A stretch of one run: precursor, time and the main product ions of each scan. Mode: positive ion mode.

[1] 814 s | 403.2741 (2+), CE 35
+++ (20-100%): [327.2167,328.2190,362.2586,371.2641,371.7656,478.3286,479.3317]
++ (5-20%): [264.2686,329.2157,362.7609]

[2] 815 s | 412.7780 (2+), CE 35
+++ (20-100%): [91.0543,319.1941,320.2581,337.2046,351.2202,506.3597,507.3632]
++ (5-20%): [338.2079,347.1868,478.3287]

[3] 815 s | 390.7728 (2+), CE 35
+++ (20-100%): [149.0231,303.2167,321.2274,478.3289]
++ (5-20%): [86.0964,167.0338,304.2191,313.2049,322.2302,479.3315]

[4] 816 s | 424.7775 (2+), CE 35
+++ (20-100%): [343.1938,506.3598]
++ (5-20%): [124.9996,163.0153,344.1971,447.2865,507.3632]
+ (0-5%): [361.2040,369.2093,478.3292]

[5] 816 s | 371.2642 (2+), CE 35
+++ (20-100%): [198.9691,216.9800,264.2703,362.2614,362.7635,371.2667]
++ (5-20%): [86.0971,138.5306,258.0430,387.2799]

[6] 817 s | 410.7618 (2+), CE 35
+++ (20-100%): [343.1941,344.1974,478.3288,479.3320]
++ (5-20%): [124.9998,163.0155,361.2046,419.2553]
+ (0-5%): [362.2082,375.2203]

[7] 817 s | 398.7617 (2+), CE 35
+++ (20-100%): [319.1941,320.1975,321.2095,337.2046,478.3286,479.3320]
++ (5-20%): [86.0964,163.0152,338.2081,339.2199]

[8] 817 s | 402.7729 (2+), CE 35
+++ (20-100%): [327.2166,328.2191,371.2640,371.7658,478.3287,479.3320]
++ (5-20%): [163.0152,329.2151,362.2590,362.7604]

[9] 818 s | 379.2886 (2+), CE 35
+++ (20-100%): [104.1068,242.0634,253.0186,372.2805,372.7820,379.2878,438.2461,479.3085]
++ (5-20%): [93.0698,249.1631]

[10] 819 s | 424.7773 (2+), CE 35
+++ (20-100%): [343.1938,344.1973,506.3598]
++ (5-20%): [163.0154,447.2870,505.3476,507.3634]
+ (0-5%): [124.9997,361.2043,370.2123]

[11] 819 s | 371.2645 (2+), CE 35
+++ (20-100%): [198.9692,216.9802,264.2704,362.2616,362.7632,371.2669]
++ (5-20%): [86.0971,104.1078,138.5306,258.0430]

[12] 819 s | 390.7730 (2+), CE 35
+++ (20-100%): [149.0230,303.2168,321.2271,478.3286]
++ (5-20%): [86.0964,163.0155,304.2191,313.2046,322.2296,479.3320]

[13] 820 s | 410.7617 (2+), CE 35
+++ (20-100%): [343.1942,344.1975,478.3290,479.3323]
++ (5-20%): [124.9998,163.0156,361.2048,375.2205,419.2556]
+ (0-5%): [480.3350]

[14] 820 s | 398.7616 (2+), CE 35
+++ (20-100%): [319.1944,320.1979,337.2050,478.3292,479.3326]
++ (5-20%): [86.0965,163.0154,321.2097,338.2085,339.2202]

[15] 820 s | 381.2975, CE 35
+++ (20-100%): [381.2974]
++ (5-20%): [69.0700,81.0701,95.0857,109.1013,209.0781,265.2719,283.9934,309.9890,349.1642]

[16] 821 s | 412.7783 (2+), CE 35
+++ (20-100%): [319.1941,320.1975,337.2045,506.3596,507.3633]
++ (5-20%): [163.0153,321.2612,347.1868,478.3280,504.3451]

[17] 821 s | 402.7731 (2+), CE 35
+++ (20-100%): [327.2167,328.2189,371.2642,371.7657,478.3290,479.3325]
++ (5-20%): [163.0152,329.2157,362.2586,419.2557]

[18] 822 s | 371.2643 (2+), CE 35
+++ (20-100%): [86.0972,198.9692,216.9802,264.2704,362.2616,362.7634,371.2670]
++ (5-20%): [91.0581,138.5308,285.0121]

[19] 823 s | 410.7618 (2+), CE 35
+++ (20-100%): [343.1940,344.1973,478.3287,479.3318]
++ (5-20%): [124.9998,163.0156,361.2045,419.2552]
+ (0-5%): [184.0732,375.2204]

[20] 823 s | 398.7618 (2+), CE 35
+++ (20-100%): [319.1940,320.1974,337.2045,478.3285,479.3317]
++ (5-20%): [86.0964,124.9996,163.0152,321.2092,338.2079]

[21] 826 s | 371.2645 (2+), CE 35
+++ (20-100%): [91.0581,198.9691,216.9802,264.2704,285.0117,355.0725,362.2615,362.7634,371.2667]
++ (5-20%): [86.0971]

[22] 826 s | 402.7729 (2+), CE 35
+++ (20-100%): [327.2166,328.2191,371.2641,478.3288,479.3322]
++ (5-20%): [163.0155,329.2156,362.2590,371.7661,419.2560]

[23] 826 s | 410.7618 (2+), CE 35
+++ (20-100%): [343.1939,344.1972,478.3288,479.3320]
++ (5-20%): [124.9996,163.0153,361.2045,419.2552]
+ (0-5%): [337.2045,375.2201]

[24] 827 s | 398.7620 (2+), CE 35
+++ (20-100%): [319.1943,320.1977,337.2047,478.3289,479.3321]
++ (5-20%): [86.0965,163.0154,313.2049,321.2097,338.2082]

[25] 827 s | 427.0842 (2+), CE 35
+++ (20-100%): [427.0838]
+ (0-5%): [149.0445,221.0841,225.0426,279.0468,288.0516,316.0553,485.0467,559.0643,633.0839]

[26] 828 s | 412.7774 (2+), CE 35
+++ (20-100%): [319.1942,320.2580,337.2046,506.3599]
++ (5-20%): [91.0542,163.0155,320.1976,347.1869,478.3289,507.3634]

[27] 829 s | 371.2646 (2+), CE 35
+++ (20-100%): [91.0584,198.9699,216.9811,264.2712,285.0131,355.0734,356.0745,362.2626,362.7645,371.2682]

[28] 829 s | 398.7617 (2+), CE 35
+++ (20-100%): [319.1952,337.2057,338.2090,351.2211,478.3299,479.3333]
++ (5-20%): [86.0967,163.0157,320.1986,339.2202]

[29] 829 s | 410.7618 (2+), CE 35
+++ (20-100%): [343.1942,344.1976,478.3292,479.3326]
++ (5-20%): [124.9997,163.0155,319.1944]
+ (0-5%): [412.3212,419.2556,504.3450]

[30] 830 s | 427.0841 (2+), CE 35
+++ (20-100%): [427.0837]
++ (5-20%): [239.0943,436.0888,436.5896]
+ (0-5%): [167.0552,225.0426,373.0297,503.0557,559.0646,633.0840]

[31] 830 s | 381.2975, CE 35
+++ (20-100%): [381.2973]
++ (5-20%): [69.0700,109.1012,123.1166,209.0782,223.0941,265.2725,285.9899,318.9962,321.1677]

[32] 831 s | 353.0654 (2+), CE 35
+++ (20-100%): [353.0678]
++ (5-20%): [91.0581,149.0458,288.0540,316.0582,316.5585,317.0580]
+ (0-5%): [167.0566,279.0486,429.0411]

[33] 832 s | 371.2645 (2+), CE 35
+++ (20-100%): [91.0581,180.9584,198.9690,264.2701,285.0119,355.0722,356.0728,362.2615,362.7632,371.2667]

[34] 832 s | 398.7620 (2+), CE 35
+++ (20-100%): [319.1943,337.2047,338.2082,351.2203,478.3291,479.3324]
++ (5-20%): [86.0964,163.0152,339.2197,419.2556]

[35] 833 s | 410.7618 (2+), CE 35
+++ (20-100%): [343.1942,344.1975,478.3292,479.3325]
++ (5-20%): [124.9997,163.0155,319.1944,419.2556,504.3447]
+ (0-5%): [412.3211]

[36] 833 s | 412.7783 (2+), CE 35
+++ (20-100%): [319.1943,320.2582,337.2048,506.3601]
++ (5-20%): [91.0542,163.0154,320.1977,321.2614,478.3291,507.3637]

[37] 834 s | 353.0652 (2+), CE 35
+++ (20-100%): [353.0676]
++ (5-20%): [149.0457,288.0539,316.0581,316.5584,317.0573]
+ (0-5%): [91.0581,288.5544,355.0213,429.0414]

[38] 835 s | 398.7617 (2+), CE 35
+++ (20-100%): [319.1943,337.2047,338.2082,351.2203,478.3290,479.3324]
++ (5-20%): [86.0964,163.0153,320.1977,339.2193]

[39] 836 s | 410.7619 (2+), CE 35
+++ (20-100%): [343.1940,344.1974,478.3290,479.3322]
++ (5-20%): [163.0153,319.1942,345.2083,412.3208,419.2553,504.3447]

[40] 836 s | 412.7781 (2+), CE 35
+++ (20-100%): [319.1945,320.1978,337.2050,506.3606,507.3642]
++ (5-20%): [124.9996,163.0153,321.2618,338.2085,478.3294]

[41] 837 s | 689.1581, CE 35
+++ (20-100%): [689.1575]
+ (0-5%): [689.0157,689.2992]

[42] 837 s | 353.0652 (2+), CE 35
+++ (20-100%): [353.0678]
++ (5-20%): [91.0581,167.0567,288.0544,316.0581,316.5587]
+ (0-5%): [288.5544,317.0580,429.0414,503.0607]

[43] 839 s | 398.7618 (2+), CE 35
+++ (20-100%): [319.1944,337.2048,338.2083,351.2204,478.3291,479.3325]
++ (5-20%): [86.0964,163.0152,320.1977,352.2237]

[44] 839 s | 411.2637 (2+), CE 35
+++ (20-100%): [343.1938,344.1972,478.3286,479.3317]
++ (5-20%): [124.9996,163.0152,319.1941,345.2089,419.2552,504.3441]

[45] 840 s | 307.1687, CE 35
+++ (20-100%): [60.0809]
++ (5-20%): [183.0500,197.0658,201.0607,247.0118,279.0385]
+ (0-5%): [84.9598,215.0764,261.0275,265.1322]

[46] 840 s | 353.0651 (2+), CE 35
+++ (20-100%): [353.0677]
++ (5-20%): [91.0581,167.0567,288.0541,316.0582,316.5587]
+ (0-5%): [288.5548,295.0617,317.0576,373.0322]

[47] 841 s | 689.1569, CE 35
+++ (20-100%): [689.1575]
+ (0-5%): [432.0869]

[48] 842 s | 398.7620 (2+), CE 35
+++ (20-100%): [319.1941,337.2044,338.2079,351.2199,478.3288,479.3319]
++ (5-20%): [86.0962,163.0150,320.1974,352.2233]

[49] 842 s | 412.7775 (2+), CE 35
+++ (20-100%): [319.1941,337.2046,506.3600]
++ (5-20%): [91.0542,124.9995,163.0153,320.1975,320.2581,338.2082,507.3634]

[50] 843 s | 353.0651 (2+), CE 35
+++ (20-100%): [353.0690]
++ (5-20%): [91.0584,167.0572,288.0552,316.0593,316.5599]
+ (0-5%): [288.5553,295.0630,317.0586,373.0333]

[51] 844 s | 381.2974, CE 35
+++ (20-100%): [381.2975]
++ (5-20%): [69.0700,109.1012,177.0889,209.0785,265.2719,276.9847,283.9933,285.9907,321.1664]

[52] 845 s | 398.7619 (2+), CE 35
+++ (20-100%): [319.1943,337.2048,338.2083,351.2203,478.3292,479.3326]
++ (5-20%): [86.0963,163.0152,320.1977,352.2238]

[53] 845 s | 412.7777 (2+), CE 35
+++ (20-100%): [319.1943,337.2048,506.3602]
++ (5-20%): [91.0542,124.9997,163.0154,320.1977,320.2583,338.2083,507.3637]

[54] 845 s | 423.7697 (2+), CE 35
+++ (20-100%): [343.1938,369.2093,478.3284,479.3318,504.3440]
++ (5-20%): [124.9995,163.0153,302.0213,370.2129,552.3436]

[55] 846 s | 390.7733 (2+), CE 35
+++ (20-100%): [149.0229,321.2272,322.2297,335.2430,478.3290,479.3324]
++ (5-20%): [86.0964,163.0150,323.2257,339.2377]

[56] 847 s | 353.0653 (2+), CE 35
+++ (20-100%): [353.0675]
++ (5-20%): [91.0581,167.0568,288.0539,316.0579,316.5584]
+ (0-5%): [236.0232,288.5529,317.0575,373.0313]

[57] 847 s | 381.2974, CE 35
+++ (20-100%): [177.0882,265.2726,321.1675,381.2967]
++ (5-20%): [69.0699,109.1012,121.1014,181.7936,207.8366,252.1471]

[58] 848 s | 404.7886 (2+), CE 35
+++ (20-100%): [303.2169,304.2191,321.2272,506.3598,507.3636]
++ (5-20%): [298.9818,300.9785,307.9849,322.2294,447.2894]

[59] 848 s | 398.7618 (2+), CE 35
+++ (20-100%): [319.1942,337.2045,338.2081,351.2200,478.3287,479.3320]
++ (5-20%): [86.0964,124.9995,163.0152,419.2554]

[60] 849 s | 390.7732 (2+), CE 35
+++ (20-100%): [149.0237,321.2285,322.2310,335.2438,478.3305,479.3340]
++ (5-20%): [86.0968,163.0160,303.2169,339.2388]

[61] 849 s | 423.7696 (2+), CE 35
+++ (20-100%): [343.1938,369.2096,478.3289,479.3313]
++ (5-20%): [163.0161,173.5330,341.1779,370.2126,504.3433,506.3552]

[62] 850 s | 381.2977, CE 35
+++ (20-100%): [63.0181,93.1293,117.8681,158.0835,193.0830,234.8113,255.0998,357.2907,361.2416,381.2965]

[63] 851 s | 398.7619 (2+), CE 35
+++ (20-100%): [319.1943,337.2048,338.2083,351.2204,478.3291,479.3324]
++ (5-20%): [86.0964,163.0155,320.1979,352.2238]

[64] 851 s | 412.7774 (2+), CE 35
+++ (20-100%): [319.1944,337.2048,506.3601]
++ (5-20%): [91.0544,163.0156,320.1978,320.2582,321.2618,447.2866,507.3636]

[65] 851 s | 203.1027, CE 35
+++ (20-100%): [56.0494,62.9357,75.0441,80.9463,84.9597,88.0987,108.9414,110.9566,115.0867,130.0499]

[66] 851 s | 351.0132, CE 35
+++ (20-100%): [68.0288,70.0582,76.0653,107.0855,123.0804,224.0817,235.0380,307.0244]

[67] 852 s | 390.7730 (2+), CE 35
+++ (20-100%): [149.0232,321.2277,322.2296,335.2433,478.3292,479.3329]
++ (5-20%): [86.0966,163.0156,167.0346,336.2454]

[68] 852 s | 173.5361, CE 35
+++ (20-100%): [129.0658,132.0809,143.0816,144.0805,144.9973,159.0129,166.9561]

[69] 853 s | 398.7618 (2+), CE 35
+++ (20-100%): [319.1942,337.2046,338.2081,351.2202,478.3289,479.3322]
++ (5-20%): [86.0963,163.0152,320.1979,419.2554]

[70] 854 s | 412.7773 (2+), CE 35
+++ (20-100%): [319.1939,337.2044,351.2200,506.3599]
++ (5-20%): [91.0540,124.9994,163.0150,320.2578,338.2081,507.3632]

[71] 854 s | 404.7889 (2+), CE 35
+++ (20-100%): [303.2166,321.2271,321.9821,506.3603]
++ (5-20%): [173.5366,304.2191,307.9857,322.2306,335.9798,359.0020]

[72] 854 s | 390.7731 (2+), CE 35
+++ (20-100%): [149.0236,321.2284,322.2308,335.2443,478.3305,479.3333]
++ (5-20%): [86.0968,163.0159,323.2270,339.2385]

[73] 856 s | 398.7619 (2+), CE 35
+++ (20-100%): [319.1944,337.2048,338.2083,351.2204,478.3288,479.3321]
++ (5-20%): [86.0966,163.0155,320.1978,352.2236]

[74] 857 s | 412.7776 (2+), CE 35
+++ (20-100%): [319.1954,337.2061,351.2216,506.3620,507.3652]
++ (5-20%): [125.0001,163.0160,338.2093,341.2372,447.2882]

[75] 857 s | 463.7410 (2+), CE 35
+++ (20-100%): [292.9048,310.9150,351.9779,425.1520,426.1555,443.1625,463.7407,478.3290,502.3290,503.3322]

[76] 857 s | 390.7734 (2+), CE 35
+++ (20-100%): [86.0965,149.0231,321.2272,322.2296,335.2428,478.3288,479.3323]
++ (5-20%): [163.0152,323.2257,339.2375]

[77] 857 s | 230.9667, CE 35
+++ (20-100%): [56.9649,84.9598]
++ (5-20%): [89.0597,102.9702,115.0068,141.0224,160.9610,185.0120,216.9509]
+ (0-5%): [157.0169]

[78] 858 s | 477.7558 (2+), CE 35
+++ (20-100%): [292.9048,310.9146,453.1833,471.1933,477.7557,502.3288]
++ (5-20%): [319.1941,449.1522,454.7524,603.5344]

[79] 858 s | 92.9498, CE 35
+++ (20-100%): [61.0285,64.9548]
++ (5-20%): [51.3013,55.5692,57.6822,66.5014,67.5788,73.6380]

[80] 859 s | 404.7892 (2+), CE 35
+++ (20-100%): [157.0170,295.1940,300.9781,303.2169,307.9860,313.2044,321.2273,322.2298,328.9910,506.3604]

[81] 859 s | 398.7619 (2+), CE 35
+++ (20-100%): [319.1943,337.2047,338.2081,351.2202,478.3286,479.3319]
++ (5-20%): [86.0965,163.0155,320.1977,352.2236]

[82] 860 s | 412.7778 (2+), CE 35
+++ (20-100%): [319.1942,337.2045,351.2200,506.3594]
++ (5-20%): [124.9997,163.0154,338.2079,352.2234,505.3474,507.3629]

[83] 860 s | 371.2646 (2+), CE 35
+++ (20-100%): [180.9585,197.0783,198.9689,264.2699,285.0127,339.1867,355.0724,362.2617,371.2665]
++ (5-20%): [339.1492]

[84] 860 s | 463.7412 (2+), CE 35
+++ (20-100%): [328.9253,369.9879,443.1622,444.1654,457.1778,463.7402,502.3285,503.3317,575.5026]
++ (5-20%): [478.3286]

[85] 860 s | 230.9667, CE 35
+++ (20-100%): [84.9597]
++ (5-20%): [56.9649,89.0597,102.9702,115.0065,141.0224,185.0119,199.0275,216.9502]
+ (0-5%): [171.0330]

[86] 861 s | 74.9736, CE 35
+++ (20-100%): [50.1765,50.4790,56.0579,60.9578]

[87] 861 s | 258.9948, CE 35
+++ (20-100%): [56.9648,84.9597,171.0138,185.0294,201.0243,215.0401,245.0503]
++ (5-20%): [175.0274,199.0273,231.0349]

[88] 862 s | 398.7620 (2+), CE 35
+++ (20-100%): [319.1944,337.2049,338.2083,351.2204,478.3289,479.3321]
++ (5-20%): [86.0966,163.0155,320.1979,352.2239]

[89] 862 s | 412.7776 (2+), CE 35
+++ (20-100%): [319.1941,337.2044,351.2199,506.3593]
++ (5-20%): [124.9996,163.0154,320.1974,338.2079,447.2862,507.3629]

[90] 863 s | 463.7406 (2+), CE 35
+++ (20-100%): [328.9255,369.9883,440.7379,443.1624,444.1657,457.1781,463.7403,478.3287,502.3288,503.3322]

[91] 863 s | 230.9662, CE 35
+++ (20-100%): [56.9648,84.9597]
++ (5-20%): [89.0596,102.9703,115.0065,141.0221,159.0328,171.0329,199.0279,216.9502]

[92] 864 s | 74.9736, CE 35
+++ (20-100%): [53.1784,54.2173,55.4167,56.0578,70.0312,71.0409]

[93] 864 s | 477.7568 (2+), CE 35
+++ (20-100%): [328.9257,471.1938,477.7556,502.3289]
++ (5-20%): [369.9886,454.7528,485.2098,503.3328,506.3600,603.5340]

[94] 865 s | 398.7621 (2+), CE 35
+++ (20-100%): [319.1942,337.2045,338.2079,351.2201,478.3282,479.3314]
++ (5-20%): [86.0965,163.0154,320.1975,352.2234]

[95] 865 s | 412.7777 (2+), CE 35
+++ (20-100%): [319.1941,337.2044,351.2199,506.3592]
++ (5-20%): [124.9997,163.0152,338.2079,345.2091,447.2860,507.3626]

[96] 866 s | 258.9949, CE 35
+++ (20-100%): [56.9648,84.9597,171.0137,185.0293,201.0243,215.0400,245.0503]
++ (5-20%): [191.0221,231.0350,245.0691]

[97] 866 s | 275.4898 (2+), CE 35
+++ (20-100%): [84.9597,139.0064,157.0168,173.5350,182.9019,185.0119,229.0743,232.9276,243.0535,247.1211]

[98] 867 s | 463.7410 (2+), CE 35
+++ (20-100%): [292.9043,310.9145,351.9772,425.1516,426.1548,443.1622,449.1516,463.7404,502.3287,503.3316]

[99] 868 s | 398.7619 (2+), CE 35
+++ (20-100%): [319.1944,337.2048,338.2083,351.2204,478.3289,479.3322]
++ (5-20%): [86.0965,163.0155,320.1977,352.2238]

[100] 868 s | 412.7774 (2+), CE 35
+++ (20-100%): [319.1940,337.2044,351.2200,506.3596]
++ (5-20%): [124.9995,163.0151,338.2079,341.2355,447.2863,507.3632]

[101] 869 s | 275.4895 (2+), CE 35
+++ (20-100%): [84.9598,157.0170,158.0134,175.0276,182.9022,189.0433,233.0695,247.0852,250.9385,265.1323]

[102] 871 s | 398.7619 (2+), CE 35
+++ (20-100%): [319.1942,337.2046,338.2080,351.2201,478.3288,479.3321]
++ (5-20%): [86.0963,163.0152,320.1974,352.2236]

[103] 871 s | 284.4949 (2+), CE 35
+++ (20-100%): [84.9597,220.9350,238.9453]
++ (5-20%): [102.9701,176.9449,194.9557,206.9288,210.9506,225.0431,252.9610]

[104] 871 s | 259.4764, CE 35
+++ (20-100%): [84.9597,212.9461]
++ (5-20%): [102.9702,194.9354,230.9566]
+ (0-5%): [56.9649]

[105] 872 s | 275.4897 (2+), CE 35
+++ (20-100%): [84.9602,140.0035,154.9077,158.0140,182.9027,186.0088,200.0246,228.9598,229.9987]
++ (5-20%): [244.0147]

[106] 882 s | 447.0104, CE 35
+++ (20-100%): [261.0300,432.9944]
++ (5-20%): [203.9723,232.9988,243.0195,244.9986,247.0143,287.0093,330.9991,354.9826]

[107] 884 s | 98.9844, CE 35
+++ (20-100%): [98.9842]
++ (5-20%): [71.0493]
+ (0-5%): [53.0387,55.0543,56.0497,69.0336,71.0606]

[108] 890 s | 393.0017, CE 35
+++ (20-100%): [219.0582,245.0374,263.0479,289.0275,315.0065,358.9961]
++ (5-20%): [237.0686,271.0164,333.0165]
+ (0-5%): [76.0533]

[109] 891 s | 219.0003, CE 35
+++ (20-100%): [56.9649,95.0492,136.9313,154.9415,156.9904,175.0014,187.0013,203.1434,205.0117,211.9968]

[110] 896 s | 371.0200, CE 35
+++ (20-100%): [197.0764,198.0779,216.0887,250.0369,268.0477,294.0272,312.0374,338.0168]
++ (5-20%): [215.0871,356.0274]

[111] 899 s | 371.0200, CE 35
+++ (20-100%): [197.0764,198.0777,215.0873,216.0887,250.0365,268.0475,294.0273,312.0374,338.0170]
++ (5-20%): [356.0270]

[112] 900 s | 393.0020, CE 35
+++ (20-100%): [219.0582,245.0374,263.0479,289.0274,315.0064,358.9962]
++ (5-20%): [148.1756,237.0686,271.0168,333.0169]

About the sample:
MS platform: Thermo Orbitrap ID-X tribrid
Sample: run type: pooled QC; chromatography: Reversed phase; Thermo Accucore C18 (100 2.1mm, 2.6um); material: Blood (plasma)
Title: Metabolomics of COVID patients
Accession: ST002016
